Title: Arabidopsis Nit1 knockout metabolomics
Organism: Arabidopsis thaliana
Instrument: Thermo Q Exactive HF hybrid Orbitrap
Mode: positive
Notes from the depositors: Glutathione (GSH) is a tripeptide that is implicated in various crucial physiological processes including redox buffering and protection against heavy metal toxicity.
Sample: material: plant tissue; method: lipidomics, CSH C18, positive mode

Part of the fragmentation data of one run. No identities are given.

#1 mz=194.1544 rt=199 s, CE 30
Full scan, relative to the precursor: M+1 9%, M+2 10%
98.0602;1% / 104.0709;3% / 129.0730;1% / 135.0443;4% / 194.1542;100%

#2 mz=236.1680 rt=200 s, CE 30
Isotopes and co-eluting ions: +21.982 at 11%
104.0708;100% / 105.0735;2% / 133.1045;13% / 135.0834;7% / 141.0010;9% / 143.0892;2% / 171.1203;21% / 219.0476;33% / 219.1769;2% / 236.1681;50%

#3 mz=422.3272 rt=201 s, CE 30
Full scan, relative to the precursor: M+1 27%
139.8450;65% / 149.0240;83% / 160.0164;64% / 184.0729;91% / 219.1931;100% / 244.9895;61% / 281.8411;68% / 340.3343;67%

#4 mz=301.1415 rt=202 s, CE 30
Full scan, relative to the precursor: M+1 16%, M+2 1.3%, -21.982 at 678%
219.1827;1% / 301.1424;100%

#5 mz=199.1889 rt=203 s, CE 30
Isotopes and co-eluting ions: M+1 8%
74.0967;2% / 199.1890;100%

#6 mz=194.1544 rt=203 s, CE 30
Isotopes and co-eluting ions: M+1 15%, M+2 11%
98.0602;1% / 104.0707;3% / 129.0730;1% / 135.0443;3% / 194.1542;100%

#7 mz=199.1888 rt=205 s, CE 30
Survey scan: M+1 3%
74.0965;1% / 199.1889;100%

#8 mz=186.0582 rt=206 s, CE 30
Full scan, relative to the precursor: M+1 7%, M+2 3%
93.0572;1% / 106.0653;6% / 168.0476;2% / 186.0583;100%

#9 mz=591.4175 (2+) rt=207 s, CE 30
147.8472;1% / 147.8615;1% / 591.4177;100%

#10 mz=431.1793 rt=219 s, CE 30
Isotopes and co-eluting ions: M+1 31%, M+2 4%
184.0735;3% / 297.2791;3% / 415.1475;1% / 416.1553;2% / 431.1789;100%

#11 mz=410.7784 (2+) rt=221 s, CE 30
81.0701;3% / 86.0965;10% / 93.0702;3% / 95.0855;2% / 104.1071;2% / 121.1011;2% / 125.0001;5% / 179.1432;4% / 184.0736;100% / 185.0771;3% / 303.2323;8% / 305.2478;3% / 359.2586;8% / 361.2743;2% / 410.7782;7% / 637.4827;10% / 638.4861;3%

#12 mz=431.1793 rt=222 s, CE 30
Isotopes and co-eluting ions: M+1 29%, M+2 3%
184.0737;1% / 415.1487;1% / 416.1559;2% / 431.1789;100%

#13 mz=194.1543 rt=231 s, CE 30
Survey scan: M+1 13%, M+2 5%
98.0601;1% / 104.0707;4% / 129.0731;1% / 135.0442;3% / 194.1542;100%

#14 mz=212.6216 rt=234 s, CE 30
171.1172;100% / 182.3595;58%

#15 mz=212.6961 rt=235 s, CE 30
72.4820;92% / 75.6213;98% / 90.7345;84% / 99.5044;99% / 173.9885;100%

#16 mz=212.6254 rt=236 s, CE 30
70.0651;47% / 79.4027;42% / 127.6367;49% / 141.0004;100% / 145.6111;48% / 210.0301;46%

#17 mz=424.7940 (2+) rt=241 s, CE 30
81.0701;3% / 86.0966;9% / 93.0698;3% / 95.0858;2% / 124.9999;4% / 175.1484;4% / 179.1428;2% / 184.0736;100% / 185.0768;2% / 331.2633;9% / 387.2893;10% / 424.7938;8% / 665.5145;8% / 666.5200;3%

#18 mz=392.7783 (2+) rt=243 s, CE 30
71.0857;12% / 81.0701;5% / 83.0858;4% / 85.1014;6% / 95.0857;7% / 109.1015;4% / 149.0237;18% / 150.0271;11% / 166.1354;5% / 179.1433;11% / 203.1542;5% / 239.2368;3% / 247.2061;7% / 261.2216;18% / 282.2794;5% / 322.2688;100% / 322.7705;21% / 331.2638;16% / 349.2744;26% / 350.2760;3% / 387.2899;3% / 405.3006;18%

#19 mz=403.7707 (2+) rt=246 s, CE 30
79.0544;6% / 81.0700;8% / 93.0701;8% / 95.0857;8% / 107.0857;6% / 109.1014;4% / 119.0860;3% / 121.1014;7% / 135.1171;4% / 166.1355;4% / 179.1433;13% / 203.1539;5% / 247.2060;5% / 261.2217;18% / 304.2644;3% / 331.2635;18% / 333.2610;100% / 333.7625;28% / 349.2745;31% / 350.2777;4% / 405.3006;20% / 665.5161;3%

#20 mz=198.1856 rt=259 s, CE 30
198.1857;100%

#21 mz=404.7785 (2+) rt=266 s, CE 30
81.0701;12% / 83.0858;3% / 93.0703;4% / 95.0857;10% / 109.1015;5% / 121.1015;3% / 123.1169;2% / 133.1015;2% / 166.1357;4% / 179.1433;11% / 203.1540;6% / 247.2062;6% / 261.2215;18% / 263.2365;3% / 306.2787;5% / 331.2636;16% / 334.2687;100% / 334.7705;23% / 349.2743;29% / 350.2793;4% / 406.3038;3% / 667.5319;3%

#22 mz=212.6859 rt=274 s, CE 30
80.5919;100% / 84.7094;93% / 94.3372;97%

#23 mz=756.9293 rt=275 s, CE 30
86.0966;8% / 125.0000;4% / 184.0736;100%

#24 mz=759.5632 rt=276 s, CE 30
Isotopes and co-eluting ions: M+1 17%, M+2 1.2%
86.0966;12% / 87.0998;3% / 125.0000;6% / 184.0736;100% / 185.0770;38% / 186.0780;29% / 187.0814;4% / 759.5639;10%

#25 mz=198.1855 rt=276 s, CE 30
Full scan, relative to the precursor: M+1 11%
83.0857;1% / 97.1012;1% / 198.1856;100%

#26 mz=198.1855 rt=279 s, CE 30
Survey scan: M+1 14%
83.0857;1% / 97.1012;1% / 198.1856;100%

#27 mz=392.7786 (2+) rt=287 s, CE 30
71.0856;8% / 81.0700;3% / 83.0856;4% / 85.1013;5% / 95.0856;6% / 109.1009;3% / 149.0234;7% / 150.0266;4% / 166.1355;5% / 179.1431;7% / 203.1541;5% / 239.2375;3% / 247.2056;5% / 261.2213;13% / 282.2799;4% / 322.2686;100% / 322.7703;26% / 331.2636;13% / 349.2743;22% / 350.2786;3% / 405.2998;16% / 643.5301;3%

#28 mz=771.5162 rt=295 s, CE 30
81.0700;3% / 83.0857;2% / 86.0966;8% / 95.0856;4% / 109.1015;2% / 125.0000;4% / 176.9925;3% / 184.0736;100% / 185.0771;12% / 195.0033;93% / 311.2580;3% / 312.2616;2% / 337.2748;2% / 338.2773;2% / 574.4921;3% / 577.5197;10% / 599.5031;5% / 771.5133;21%

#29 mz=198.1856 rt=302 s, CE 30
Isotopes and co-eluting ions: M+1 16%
83.0856;1% / 97.1013;1% / 198.1856;100%

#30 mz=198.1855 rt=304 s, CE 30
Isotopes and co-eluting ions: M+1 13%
83.0858;1% / 97.1011;1% / 198.1857;100%

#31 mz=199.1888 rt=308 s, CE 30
74.0964;1% / 199.1889;100%

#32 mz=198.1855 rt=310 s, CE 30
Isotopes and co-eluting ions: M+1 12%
83.0856;1% / 97.1013;1% / 198.1856;100%

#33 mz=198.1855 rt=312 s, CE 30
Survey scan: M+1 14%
83.0858;1% / 97.1013;1% / 198.1857;100%

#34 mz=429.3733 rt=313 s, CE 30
71.0857;8% / 81.0700;4% / 83.0856;3% / 85.1013;6% / 95.0857;5% / 109.1013;3% / 149.0963;8% / 163.1119;20% / 165.0912;100% / 175.1121;6% / 177.0913;11% / 187.1127;3% / 191.1070;13% / 201.1274;3% / 205.1226;14% / 219.1382;7% / 233.1535;4% / 289.2172;2% / 303.2324;3% / 401.3412;4% / 411.3621;3% / 429.3730;69%

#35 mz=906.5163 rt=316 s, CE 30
481.1888;4% / 495.1668;40% / 513.1746;2% / 527.1924;2% / 568.1926;3% / 569.2042;10% / 596.1914;8% / 628.2170;100% / 906.5155;10%

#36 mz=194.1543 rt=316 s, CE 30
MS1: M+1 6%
98.0604;1% / 104.0707;4% / 129.0730;1% / 135.0439;3% / 194.1542;100%

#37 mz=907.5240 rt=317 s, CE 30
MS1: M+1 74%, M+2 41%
441.1927;2% / 495.1665;4% / 496.1742;3% / 541.2093;10% / 569.2037;100% / 596.1914;2% / 597.1987;16% / 601.2301;4% / 628.2171;14% / 629.2248;30%

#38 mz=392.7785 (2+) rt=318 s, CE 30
71.0857;10% / 81.0700;5% / 83.0857;4% / 85.1013;6% / 95.0856;8% / 109.1014;4% / 149.0236;11% / 150.0269;6% / 166.1355;5% / 179.1431;9% / 203.1538;5% / 247.2059;7% / 261.2216;17% / 282.2803;5% / 322.2686;100% / 322.7703;25% / 331.2633;17% / 349.2743;28% / 350.2771;4% / 387.2890;3% / 405.3004;20% / 406.3022;3%

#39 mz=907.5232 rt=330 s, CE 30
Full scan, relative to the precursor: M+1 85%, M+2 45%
441.1926;5% / 467.1722;4% / 468.1802;3% / 469.1878;3% / 495.1664;14% / 496.1739;5% / 541.2093;25% / 569.2037;100% / 597.1985;3% / 600.2224;4% / 601.2305;7% / 628.2171;33% / 629.2250;42% / 819.5065;6%

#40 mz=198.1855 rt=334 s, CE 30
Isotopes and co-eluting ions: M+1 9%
83.0856;1% / 198.1856;100%

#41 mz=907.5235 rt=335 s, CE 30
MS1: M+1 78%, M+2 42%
441.1917;3% / 467.1718;3% / 469.1894;2% / 495.1665;10% / 496.1754;3% / 541.2092;23% / 569.2040;100% / 600.2216;5% / 601.2303;7% / 628.2173;36% / 629.2249;47% / 819.5053;6% / 879.5241;2% / 889.5751;4% / 907.5202;2%

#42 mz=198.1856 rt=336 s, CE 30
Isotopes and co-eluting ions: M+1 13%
83.0856;1% / 97.1012;1% / 198.1856;100%

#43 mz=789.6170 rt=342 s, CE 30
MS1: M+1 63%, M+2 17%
184.0738;3% / 185.0772;1% / 186.0787;1% / 789.6174;100%

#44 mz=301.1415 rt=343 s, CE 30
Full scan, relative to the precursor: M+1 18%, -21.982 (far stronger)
106.0651;1% / 301.1428;100%

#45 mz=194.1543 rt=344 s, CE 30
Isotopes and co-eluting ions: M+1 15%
98.0602;1% / 104.0709;4% / 129.0730;1% / 135.0442;3% / 194.1542;100%

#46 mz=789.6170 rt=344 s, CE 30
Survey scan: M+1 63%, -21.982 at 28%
167.9801;1% / 184.0734;1% / 439.2261;1% / 789.6214;100%

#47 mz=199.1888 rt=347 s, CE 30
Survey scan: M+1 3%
74.0966;2% / 83.0856;1% / 100.0756;1% / 199.1890;100%

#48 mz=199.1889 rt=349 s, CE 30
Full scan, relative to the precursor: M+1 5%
74.0966;2% / 83.0857;1% / 100.0756;1% / 199.1889;100%

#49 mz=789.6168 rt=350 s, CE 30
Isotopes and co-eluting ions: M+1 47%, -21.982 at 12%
87.7312;3% / 87.7381;1% / 184.0736;2% / 197.3938;1% / 789.6176;100%

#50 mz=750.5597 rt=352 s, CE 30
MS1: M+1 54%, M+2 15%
88.1122;100% / 151.0755;4%

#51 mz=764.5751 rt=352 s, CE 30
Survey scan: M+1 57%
102.1278;100%

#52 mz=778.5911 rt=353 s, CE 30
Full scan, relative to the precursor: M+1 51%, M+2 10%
74.0966;6% / 116.1435;100%

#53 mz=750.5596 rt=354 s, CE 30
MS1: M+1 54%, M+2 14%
88.1122;100%

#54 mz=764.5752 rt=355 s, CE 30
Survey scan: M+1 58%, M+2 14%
102.1279;100%

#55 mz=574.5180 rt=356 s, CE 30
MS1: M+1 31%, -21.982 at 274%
574.5175;100%

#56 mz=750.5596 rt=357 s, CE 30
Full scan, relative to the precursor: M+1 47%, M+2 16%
88.1122;100%

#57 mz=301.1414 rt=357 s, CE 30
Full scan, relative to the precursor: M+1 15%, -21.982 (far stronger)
219.2109;2% / 301.1429;100%

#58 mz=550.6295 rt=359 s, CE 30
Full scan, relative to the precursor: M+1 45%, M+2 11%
137.6501;1% / 298.3470;3% / 550.6288;100%

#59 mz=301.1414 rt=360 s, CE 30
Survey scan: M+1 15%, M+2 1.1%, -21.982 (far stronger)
106.0654;1% / 301.1427;100%

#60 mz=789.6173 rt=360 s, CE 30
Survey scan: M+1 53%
86.0967;1% / 125.0001;1% / 184.0735;15% / 185.0772;2% / 789.6165;100%

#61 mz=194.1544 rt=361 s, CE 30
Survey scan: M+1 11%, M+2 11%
98.0604;1% / 104.0707;3% / 129.0728;1% / 135.0440;3% / 194.1541;100%

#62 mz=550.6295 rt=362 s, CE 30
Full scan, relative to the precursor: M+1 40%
298.3470;3% / 550.6290;100%

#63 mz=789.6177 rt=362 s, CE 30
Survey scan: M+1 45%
86.0965;8% / 125.0000;4% / 184.0735;100% / 185.0769;13% / 789.6170;62%
